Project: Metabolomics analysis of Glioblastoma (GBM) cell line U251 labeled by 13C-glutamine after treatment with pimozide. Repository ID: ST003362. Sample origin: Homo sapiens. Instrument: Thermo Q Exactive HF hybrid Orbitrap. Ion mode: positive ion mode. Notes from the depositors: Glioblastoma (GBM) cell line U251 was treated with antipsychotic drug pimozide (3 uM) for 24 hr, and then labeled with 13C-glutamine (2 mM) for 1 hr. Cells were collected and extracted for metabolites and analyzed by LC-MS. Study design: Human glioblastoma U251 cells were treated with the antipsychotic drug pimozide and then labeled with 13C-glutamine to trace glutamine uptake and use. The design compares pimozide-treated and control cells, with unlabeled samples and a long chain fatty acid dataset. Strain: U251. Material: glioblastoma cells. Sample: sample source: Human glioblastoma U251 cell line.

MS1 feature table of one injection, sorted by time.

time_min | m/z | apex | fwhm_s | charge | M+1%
6.29 | 651.112 | 1.5e5 | 3 | - | -
6.29 | 359.315 | 1.5e5 | 8 | - | -
6.29 | 265.131 | 2.4e5 | 4 | - | -
6.30 | 60.057 | 2.3e5 | 16 | - | -
6.30 | 308.081 | 6.5e5 | 5 | - | -
6.30 | 203.138 | 2.3e5 | 2 | - | -
6.30 | 269.976 | 1.8e5 | 3 | - | -
6.30 | 226.118 | 1.5e5 | 2 | - | -
6.30 | 144.102 | 1.9e5 | 3 | - | -
6.31 | 134.117 | 6.1e5 | 3 | - | -
6.32 | 212.139 | 7.9e5 | 2 | 1 | 9
6.33 | 189.123 | 2.0e5 | 4 | - | -
6.33 | 180.086 | 3.6e5 | 4 | - | -
6.33 | 124.075 | 3.0e5 | 4 | - | -
6.33 | 146.092 | 2.2e5 | 2 | - | -
6.34 | 134.060 | 6.8e5 | 3 | - | -
6.34 | 198.097 | 3.4e5 | 4 | - | -
6.34 | 432.280 | 1.5e5 | 12 | - | -
6.34 | 169.044 | 1.6e5 | 3 | - | -
6.35 | 298.149 | 1.6e5 | 1 | - | -
6.35 | 284.127 | 3.6e5 | 2 | 1 | 15
6.35 | 168.052 | 1.5e5 | 2 | - | -
6.35 | 165.065 | 4.2e5 | 3 | - | -
6.35 | 398.237 | 2.3e5 | 5 | - | -
6.35 | 293.134 | 2.3e5 | 2 | - | -
6.35 | 205.004 | 2.3e5 | 2 | - | -
6.35 | 476.393 | 1.9e5 | 2 | - | -
6.36 | 454.263 | 2.9e5 | 3 | - | -
6.36 | 246.108 | 2.5e5 | 3 | - | -
6.36 | 348.201 | 1.9e5 | 4 | - | -
6.36 | 381.224 | 1.9e5 | 2 | - | -
6.36 | 294.155 | 3.3e5 | 4 | - | -
6.36 | 426.232 | 2.0e5 | 4 | - | -
6.36 | 510.289 | 1.9e5 | 2 | - | -
6.36 | 421.254 | 1.8e5 | 2 | - | -
6.36 | 377.228 | 1.6e5 | 3 | - | -
6.36 | 455.262 | 1.5e5 | 2 | - | -
6.36 | 424.253 | 3.2e5 | 2 | - | -
6.36 | 146.081 | 1.8e5 | 20 | - | -
6.36 | 235.165 | 4.7e5 | 2 | - | -
6.36 | 140.068 | 3.4e5 | 3 | - | -
6.36 | 392.227 | 2.6e5 | 4 | - | -
6.36 | 393.224 | 1.7e5 | 2 | - | -
6.37 | 366.211 | 5.3e5 | 2 | 1 | 19
6.37 | 440.247 | 5.0e5 | 2 | - | -
6.37 | 380.227 | 4.3e5 | 3 | - | -
6.37 | 119.083 | 3.3e5 | 3 | - | -
6.37 | 307.149 | 3.0e5 | 2 | - | -
6.37 | 436.252 | 2.6e5 | 4 | - | -
6.37 | 365.227 | 2.1e5 | 3 | - | -
6.37 | 466.263 | 2.1e5 | 2 | - | -
6.37 | 324.201 | 2.1e5 | 5 | - | -
6.37 | 498.290 | 2.0e5 | 2 | - | -
6.37 | 262.050 | 1.5e5 | 2 | - | -
6.37 | 196.063 | 1.5e5 | 2 | - | -
6.37 | 378.211 | 4.6e5 | 4 | 1 | 24
6.37 | 452.248 | 3.9e5 | 2 | - | -
6.37 | 526.284 | 1.8e5 | 2 | - | -
6.37 | 528.301 | 1.7e5 | 2 | - | -
6.37 | 171.101 | 1.6e5 | 3 | - | -
6.37 | 438.267 | 1.5e5 | 3 | - | -
6.37 | 514.285 | 2.7e5 | 2 | - | -
6.37 | 396.221 | 2.4e5 | 4 | - | -
6.37 | 102.091 | 2.3e5 | 7 | - | -
6.37 | 406.242 | 1.7e5 | 2 | - | -
6.37 | 408.222 | 1.7e5 | 4 | - | -
6.38 | 156.042 | 2.1e5 | 3 | - | -
6.38 | 190.071 | 4.8e5 | 3 | - | -
6.38 | 114.055 | 3.2e5 | 3 | - | -
6.38 | 362.216 | 2.1e5 | 4 | - | -
6.38 | 204.086 | 5.7e5 | 3 | - | -
6.38 | 220.081 | 4.8e5 | 3 | - | -
6.38 | 186.076 | 2.3e5 | 3 | - | -
6.39 | 61.028 | 1.1e6 | 6 | - | -
6.40 | 337.159 | 5.0e5 | 3 | - | -
6.40 | 335.144 | 1.7e5 | 2 | - | -
6.40 | 439.234 | 1.7e5 | 2 | - | -
6.40 | 203.138 | 2.8e5 | 2 | - | -
6.40 | 202.155 | 2.7e5 | 1 | - | -
6.40 | 376.195 | 6.1e5 | 4 | - | -
6.40 | 364.195 | 5.4e5 | 3 | 1 | 12
6.40 | 158.093 | 2.7e5 | 3 | - | -
6.40 | 420.222 | 2.5e5 | 1 | - | -
6.40 | 336.052 | 2.3e5 | 1 | - | -
6.40 | 714.062 | 2.1e5 | 2 | - | -
6.40 | 444.056 | 2.0e5 | 2 | - | -
6.41 | 496.273 | 5.0e5 | 3 | - | -
6.41 | 260.052 | 3.0e5 | 2 | - | -
6.41 | 390.211 | 2.7e5 | 3 | - | -
6.41 | 360.200 | 2.4e5 | 3 | - | -
6.41 | 76.076 | 1.8e5 | 3 | - | -
6.42 | 438.232 | 7.4e5 | 4 | - | -
6.42 | 422.237 | 7.2e5 | 4 | 1 | 20
6.42 | 450.232 | 6.1e5 | 4 | - | -
6.42 | 434.237 | 3.7e5 | 4 | - | -
6.42 | 478.264 | 3.6e5 | 2 | - | -
6.42 | 116.425 | 3.0e5 | 2 | - | -
6.42 | 508.274 | 2.9e5 | 2 | - | -
6.42 | 404.226 | 2.9e5 | 2 | - | -
6.42 | 524.269 | 2.9e5 | 1 | - | -
6.42 | 494.258 | 2.5e5 | 3 | - | -
6.42 | 490.264 | 2.1e5 | 4 | - | -
6.42 | 512.269 | 3.3e5 | 2 | - | -
6.42 | 232.137 | 1.0e6 | 4 | - | -
6.42 | 115.717 | 2.8e5 | 2 | - | -
6.43 | 160.034 | 4.5e5 | 3 | - | -
6.43 | 120.101 | 1.0e6 | 5 | - | -
6.43 | 98.060 | 2.8e5 | 1 | - | -
6.43 | 393.223 | 1.5e5 | 3 | - | -
6.44 | 203.223 | 3.1e5 | 2 | - | -
6.44 | 128.070 | 2.4e5 | 2 | - | -
6.44 | 562.407 | 2.7e5 | 3 | - | -
6.44 | 146.165 | 4.1e5 | 5 | - | -
6.44 | 164.128 | 3.4e5 | 1 | - | -
6.44 | 378.211 | 3.0e5 | 2 | - | -
6.44 | 305.134 | 2.5e5 | 3 | - | -
6.45 | 114.091 | 9.6e5 | 2 | - | -
6.45 | 464.247 | 2.4e5 | 4 | - | -
6.45 | 421.254 | 2.1e5 | 1 | - | -
6.45 | 335.144 | 2.2e5 | 3 | - | -
6.47 | 190.070 | 4.8e5 | 2 | - | -
6.47 | 292.157 | 4.4e5 | 2 | 1 | 13
6.47 | 336.201 | 2.3e5 | 2 | - | -
6.47 | 352.195 | 2.2e5 | 3 | - | -
6.47 | 282.279 | 2.7e5 | 3 | - | -
6.47 | 278.159 | 2.0e5 | 2 | - | -
6.47 | 115.075 | 1.9e5 | 3 | - | -
6.47 | 340.195 | 1.8e5 | 2 | - | -
6.47 | 286.150 | 1.7e5 | 2 | - | -
6.47 | 344.226 | 1.6e5 | 21 | - | -
6.47 | 220.081 | 4.5e5 | 4 | - | -
6.47 | 101.060 | 1.7e5 | 2 | - | -
6.47 | 88.076 | 1.6e5 | 1 | - | -
6.47 | 130.050 | 4.2e5 | 3 | - | -
6.47 | 146.582 | 2.2e5 | 2 | - | -
6.47 | 99.044 | 2.1e5 | 3 | - | -
6.47 | 280.263 | 1.9e5 | 3 | - | -
6.48 | 499.056 | 2.7e5 | 8 | - | -
6.48 | 307.584 | 1.8e5 | 3 | - | -
6.48 | 205.068 | 1.6e5 | 2 | - | -
6.48 | 380.227 | 1.6e5 | 4 | - | -
6.48 | 261.144 | 3.1e5 | 6 | - | -
6.48 | 74.071 | 3.6e5 | 2 | - | -
6.49 | 183.086 | 5.1e5 | 2 | - | -
6.49 | 69.045 | 4.1e5 | 4 | - | -
6.49 | 172.119 | 1.9e5 | 2 | - | -
6.50 | 255.097 | 5.3e5 | 2 | 1 | 14
6.50 | 146.092 | 1.7e5 | 2 | - | -
6.51 | 248.031 | 3.0e5 | 4 | - | -
6.51 | 660.061 | 1.7e5 | 7 | - | -
6.51 | 61.028 | 1.0e6 | 10 | - | -
6.52 | 60.057 | 5.7e5 | 6 | - | -
6.52 | 74.060 | 3.0e5 | 6 | - | -
6.53 | 707.072 | 3.8e5 | 8 | - | -
6.53 | 501.053 | 1.9e5 | 7 | - | -
6.54 | 338.049 | 7.5e5 | 8 | - | -
6.54 | 336.052 | 3.9e5 | 7 | - | -
6.54 | 391.053 | 1.7e5 | 7 | - | -
6.57 | 124.039 | 1.7e5 | 2 | - | -
6.57 | 142.050 | 3.8e5 | 2 | 1 | 8
6.57 | 721.052 | 2.3e5 | 8 | - | -
6.57 | 719.054 | 6.8e5 | 9 | - | -
6.57 | 340.046 | 6.2e5 | 7 | - | -
6.57 | 446.053 | 4.7e5 | 7 | 1 | 21
6.57 | 342.043 | 2.5e5 | 7 | - | -
6.57 | 177.043 | 2.4e5 | 7 | - | -
6.57 | 497.059 | 2.0e5 | 8 | - | -
6.57 | 285.046 | 2.0e5 | 7 | - | -
6.57 | 552.060 | 1.9e5 | 6 | - | -
6.57 | 553.059 | 1.8e5 | 5 | - | -
6.57 | 658.064 | 1.7e5 | 7 | - | -
6.57 | 554.055 | 1.6e5 | 6 | 1 | 54
6.57 | 393.049 | 1.6e5 | 7 | - | -
6.57 | 607.060 | 1.5e5 | 6 | 1 | 42
6.57 | 444.056 | 3.9e5 | 8 | 1 | 33
6.57 | 179.040 | 2.3e5 | 7 | - | -
6.58 | 246.090 | 3.6e5 | 3 | - | -
6.58 | 214.038 | 2.7e5 | 1 | - | -
6.59 | 198.097 | 5.7e5 | 1 | - | -
6.59 | 255.107 | 5.5e5 | 1 | 1 | 6
6.59 | 146.027 | 2.2e5 | 2 | - | -
6.59 | 88.039 | 2.1e5 | 1 | - | -
6.59 | 149.023 | 1.8e5 | 3 | - | -
6.59 | 131.070 | 1.8e5 | 2 | - | -
6.59 | 122.027 | 1.8e5 | 1 | - | -
6.59 | 376.341 | 1.7e5 | 1 | - | -
6.59 | 272.133 | 9.4e5 | 1 | 1 | 13
6.59 | 97.065 | 7.5e5 | 4 | - | -
6.59 | 282.278 | 6.6e5 | 1 | 1 | 20
6.59 | 184.073 | 5.8e5 | 3 | - | -
6.59 | 111.080 | 4.2e5 | 8 | - | -
6.59 | 101.059 | 3.0e5 | 2 | - | -
6.59 | 113.059 | 2.5e5 | 4 | - | -
6.59 | 95.085 | 2.5e5 | 6 | - | -
6.59 | 109.101 | 2.3e5 | 6 | - | -
6.59 | 137.096 | 2.2e5 | 2 | - | -
6.59 | 146.081 | 2.0e5 | 4 | - | -
6.59 | 419.314 | 1.9e5 | 1 | - | -
6.59 | 260.148 | 1.7e5 | 7 | - | -
6.59 | 125.059 | 1.6e5 | 2 | - | -
6.59 | 436.180 | 1.1e6 | 1 | 1 | 20
6.59 | 204.063 | 9.5e5 | 3 | - | -
6.59 | 123.080 | 9.1e5 | 7 | - | -
6.59 | 357.128 | 8.2e5 | 1 | - | -
6.59 | 198.037 | 4.3e5 | 1 | - | -
6.59 | 280.263 | 4.2e5 | 2 | 1 | 19
6.59 | 99.044 | 3.9e5 | 5 | - | -
6.59 | 205.067 | 3.4e5 | 1 | - | -
6.59 | 296.258 | 2.9e5 | 5 | 1 | 18
6.59 | 141.091 | 2.9e5 | 6 | - | -
6.59 | 221.041 | 2.8e5 | 2 | - | -
6.59 | 262.164 | 2.7e5 | 7 | - | -
6.59 | 414.233 | 2.5e5 | 1 | 1 | 16
6.59 | 214.011 | 2.5e5 | 1 | - | -
6.59 | 171.101 | 2.3e5 | 6 | - | -
6.59 | 170.117 | 2.2e5 | 3 | - | -
6.59 | 155.106 | 2.2e5 | 2 | - | -
6.59 | 121.101 | 2.1e5 | 3 | - | -
6.59 | 426.234 | 2.0e5 | 1 | - | -
6.59 | 396.222 | 1.9e5 | 2 | - | -
6.59 | 279.159 | 1.8e5 | 2 | - | -
6.59 | 181.122 | 1.7e5 | 2 | - | -
6.59 | 248.148 | 1.6e5 | 5 | - | -
6.59 | 408.222 | 1.5e5 | 2 | - | -
6.59 | 348.200 | 1.5e5 | 2 | - | -
6.59 | 207.079 | 1.1e6 | 4 | 1 | 10
6.59 | 349.116 | 4.8e5 | 1 | 1 | 10
6.59 | 352.195 | 4.7e5 | 2 | 1 | 21
6.59 | 278.159 | 4.5e5 | 3 | - | -
6.59 | 115.075 | 3.5e5 | 3 | - | -
6.59 | 202.071 | 3.0e5 | 1 | - | -
6.59 | 145.097 | 3.0e5 | 3 | - | -
6.59 | 189.122 | 2.9e5 | 3 | - | -
6.59 | 292.175 | 2.7e5 | 6 | - | -
6.59 | 144.102 | 2.6e5 | 6 | - | -
6.59 | 318.190 | 2.3e5 | 7 | - | -
6.59 | 280.175 | 1.9e5 | 2 | - | -
6.59 | 227.127 | 1.9e5 | 6 | - | -
6.59 | 378.211 | 1.8e5 | 2 | - | -
6.59 | 222.034 | 1.7e5 | 2 | - | -
6.59 | 454.264 | 1.6e5 | 1 | - | -
6.60 | 169.085 | 6.0e5 | 8 | - | -
6.60 | 336.201 | 4.7e5 | 2 | - | -
6.60 | 340.195 | 3.8e5 | 2 | - | -
6.60 | 322.185 | 3.4e5 | 9 | - | -
6.60 | 109.065 | 3.1e5 | 5 | - | -
6.60 | 172.133 | 3.0e5 | 7 | - | -
6.60 | 143.081 | 2.9e5 | 6 | - | -
6.60 | 324.201 | 2.8e5 | 2 | - | -
6.60 | 148.096 | 2.6e5 | 5 | - | -
6.60 | 125.071 | 2.5e5 | 9 | - | -
6.60 | 223.107 | 2.4e5 | 6 | - | -
6.60 | 392.227 | 2.2e5 | 2 | - | -
6.60 | 366.210 | 2.0e5 | 1 | - | -
6.60 | 114.055 | 1.8e5 | 2 | - | -
6.60 | 157.086 | 1.8e5 | 6 | - | -
6.60 | 132.077 | 1.7e5 | 5 | - | -
6.60 | 146.117 | 1.5e5 | 6 | - | -
6.60 | 277.089 | 9.7e5 | 2 | 1 | 11
6.60 | 504.243 | 4.8e5 | 3 | - | -
6.60 | 152.070 | 3.5e5 | 14 | - | -
6.60 | 262.128 | 3.3e5 | 3 | - | -
6.60 | 380.227 | 3.1e5 | 2 | - | -
6.60 | 204.123 | 3.0e5 | 8 | - | -
6.60 | 334.185 | 2.9e5 | 3 | - | -
6.60 | 290.159 | 2.9e5 | 4 | - | -
6.60 | 139.075 | 2.7e5 | 4 | - | -
6.60 | 410.238 | 2.7e5 | 2 | - | -
6.60 | 398.238 | 2.6e5 | 1 | 1 | 20
6.60 | 354.211 | 2.4e5 | 5 | - | -
6.60 | 364.195 | 2.0e5 | 2 | - | -
6.60 | 156.102 | 2.0e5 | 4 | - | -
6.60 | 188.127 | 2.0e5 | 1 | - | -
6.60 | 438.233 | 1.8e5 | 2 | - | -
6.60 | 422.237 | 1.7e5 | 1 | - | -
6.60 | 242.018 | 1.6e5 | 3 | - | -
6.60 | 388.253 | 1.5e5 | 9 | - | -
6.60 | 314.268 | 1.5e5 | 2 | - | -
6.60 | 430.206 | 5.6e5 | 3 | 1 | 12
6.60 | 516.243 | 3.5e5 | 2 | 1 | 28
6.60 | 444.221 | 2.5e5 | 3 | - | -
6.60 | 222.112 | 2.3e5 | 15 | - | -
6.60 | 103.054 | 2.3e5 | 3 | - | -
6.60 | 306.190 | 2.1e5 | 6 | - | -
6.60 | 578.278 | 1.7e5 | 1 | - | -
6.60 | 486.232 | 1.7e5 | 2 | - | -
6.61 | 426.209 | 2.0e5 | 2 | - | -
6.61 | 456.221 | 1.9e5 | 2 | - | -
6.61 | 107.049 | 1.7e5 | 3 | - | -
6.61 | 168.065 | 1.6e5 | 7 | - | -
6.61 | 442.206 | 4.4e5 | 3 | - | -
6.61 | 500.247 | 2.6e5 | 2 | 1 | 19
6.61 | 518.257 | 2.0e5 | 3 | - | -
6.61 | 562.283 | 1.8e5 | 2 | - | -
6.61 | 488.246 | 4.2e5 | 3 | - | -
6.61 | 226.045 | 3.8e5 | 3 | - | -
6.61 | 148.047 | 3.3e5 | 3 | - | -
6.61 | 118.065 | 2.6e5 | 3 | - | -
6.61 | 161.596 | 1.8e5 | 6 | - | -
6.61 | 233.149 | 1.5e5 | 2 | - | -
6.61 | 121.065 | 5.2e5 | 3 | - | -
6.62 | 104.107 | 6.0e5 | 15 | - | -
6.62 | 156.138 | 3.6e5 | 17 | - | -
6.62 | 137.059 | 2.8e5 | 3 | - | -
6.62 | 544.274 | 1.7e5 | 2 | - | -
6.62 | 159.112 | 2.1e5 | 7 | - | -
6.62 | 151.096 | 1.9e5 | 9 | - | -
6.62 | 320.188 | 6.0e5 | 9 | 1 | 20
6.62 | 447.161 | 2.1e5 | 8 | - | -
6.62 | 247.128 | 2.0e5 | 4 | - | -
6.62 | 76.076 | 1.7e5 | 2 | - | -
6.62 | 304.175 | 1.6e5 | 6 | - | -
6.63 | 131.081 | 1.1e6 | 5 | - | -
6.63 | 218.138 | 9.9e5 | 11 | - | -
6.63 | 69.045 | 3.2e5 | 17 | - | -
6.63 | 176.343 | 1.7e5 | 1 | - | -
6.63 | 195.122 | 1.9e5 | 17 | - | -
6.63 | 191.164 | 1.6e5 | 16 | - | -
6.63 | 194.117 | 7.1e5 | 18 | - | -
6.63 | 185.014 | 6.3e5 | 3 | - | -
6.63 | 84.044 | 2.5e5 | 5 | - | -
6.63 | 201.123 | 1.8e5 | 6 | - | -
6.63 | 102.055 | 9.4e5 | 3 | - | -
6.63 | 61.028 | 9.3e5 | 12 | - | -
6.63 | 593.816 | 1.8e5 | 3 | 2 | 66
6.63 | 509.198 | 1.5e5 | 7 | - | -
6.64 | 160.598 | 4.7e5 | 9 | - | -
6.64 | 128.070 | 4.0e5 | 4 | - | -
6.64 | 155.974 | 5.2e5 | 14 | - | -
6.64 | 130.050 | 5.0e5 | 4 | - | -
6.64 | 191.085 | 1.5e5 | 6 | - | -
6.65 | 187.011 | 2.6e5 | 3 | - | -
6.65 | 173.985 | 1.6e5 | 12 | - | -
6.65 | 197.080 | 1.8e5 | 11 | - | -
6.65 | 329.156 | 4.0e5 | 6 | - | -
6.65 | 409.251 | 3.5e5 | 3 | 3 | 73
6.65 | 345.151 | 2.9e5 | 5 | 1 | 11
6.65 | 285.130 | 2.3e5 | 5 | - | -
6.65 | 613.371 | 2.1e5 | 3 | 2 | 76
6.65 | 341.156 | 1.5e5 | 5 | - | -
6.66 | 460.192 | 5.0e5 | 3 | 1 | 16
6.66 | 271.115 | 3.6e5 | 5 | - | -
6.66 | 435.161 | 3.5e5 | 8 | 1 | 19
6.66 | 403.195 | 1.7e5 | 4 | - | -
6.66 | 385.183 | 1.5e5 | 4 | - | -
6.66 | 129.066 | 2.4e5 | 3 | - | -
6.66 | 124.075 | 1.6e5 | 15 | - | -
6.67 | 170.081 | 1.7e5 | 8 | - | -
6.67 | 197.000 | 1.6e5 | 13 | - | -
6.67 | 313.162 | 1.7e5 | 4 | - | -
6.67 | 283.114 | 1.7e5 | 4 | - | -
6.67 | 269.136 | 2.0e5 | 6 | - | -
6.67 | 459.186 | 4.1e5 | 4 | - | -
6.67 | 493.202 | 1.8e5 | 6 | - | -
6.68 | 560.798 | 2.0e5 | 2 | - | -
6.68 | 172.037 | 2.5e5 | 4 | - | -
6.68 | 116.081 | 6.1e5 | 3 | - | -
6.68 | 76.039 | 2.2e5 | 2 | - | -
6.68 | 100.039 | 2.0e5 | 2 | - | -
6.68 | 98.984 | 4.2e5 | 4 | - | -
6.68 | 192.032 | 2.1e5 | 4 | - | -
6.68 | 99.055 | 2.0e5 | 3 | - | -
6.69 | 118.063 | 3.0e5 | 2 | - | -
6.69 | 785.391 | 2.8e5 | 4 | 2 | 69
6.69 | 431.166 | 2.3e5 | 11 | 1 | 28
6.69 | 281.113 | 1.6e5 | 3 | - | -
6.69 | 375.141 | 2.9e5 | 9 | 1 | 21
6.69 | 785.642 | 2.7e5 | 4 | - | -
6.69 | 361.125 | 8.0e5 | 9 | - | -
6.69 | 299.088 | 7.5e5 | 9 | - | -
6.69 | 419.165 | 3.5e5 | 8 | - | -
6.69 | 359.146 | 2.5e5 | 9 | - | -
6.69 | 417.151 | 2.3e5 | 10 | - | -
6.69 | 139.047 | 1.8e5 | 3 | - | -
6.69 | 785.140 | 1.6e5 | 4 | 1 | 58
6.69 | 98.975 | 1.5e5 | 14 | - | -
6.70 | 122.081 | 8.3e5 | 8 | - | -
6.70 | 373.125 | 4.3e5 | 9 | - | -
6.70 | 311.089 | 2.2e5 | 9 | - | -
6.70 | 387.140 | 1.6e5 | 8 | - | -
6.70 | 155.021 | 2.9e5 | 4 | - | -
6.70 | 271.094 | 2.7e5 | 8 | 1 | 14
6.70 | 475.192 | 2.2e5 | 9 | 1 | 26
6.70 | 303.120 | 1.5e5 | 7 | - | -
6.70 | 345.130 | 9.7e5 | 9 | - | -
6.70 | 301.104 | 5.8e5 | 9 | - | -
6.70 | 357.130 | 5.2e5 | 8 | 1 | 19
6.70 | 313.104 | 3.0e5 | 9 | 1 | 14
6.71 | 226.058 | 3.2e5 | 3 | - | -
6.71 | 346.133 | 1.5e5 | 8 | - | -
6.72 | 343.114 | 3.8e5 | 9 | 1 | 17
6.72 | 285.109 | 2.9e5 | 9 | - | -
6.72 | 355.114 | 1.9e5 | 10 | - | -
6.72 | 413.156 | 1.7e5 | 9 | - | -
6.72 | 401.156 | 4.0e5 | 10 | - | -
6.72 | 329.136 | 2.1e5 | 9 | - | -
6.74 | 266.074 | 3.7e5 | 3 | 1 | 11
6.74 | 284.046 | 2.6e5 | 3 | - | -
6.75 | 263.159 | 2.7e5 | 3 | 1 | 15
6.75 | 163.042 | 1.7e5 | 4 | - | -
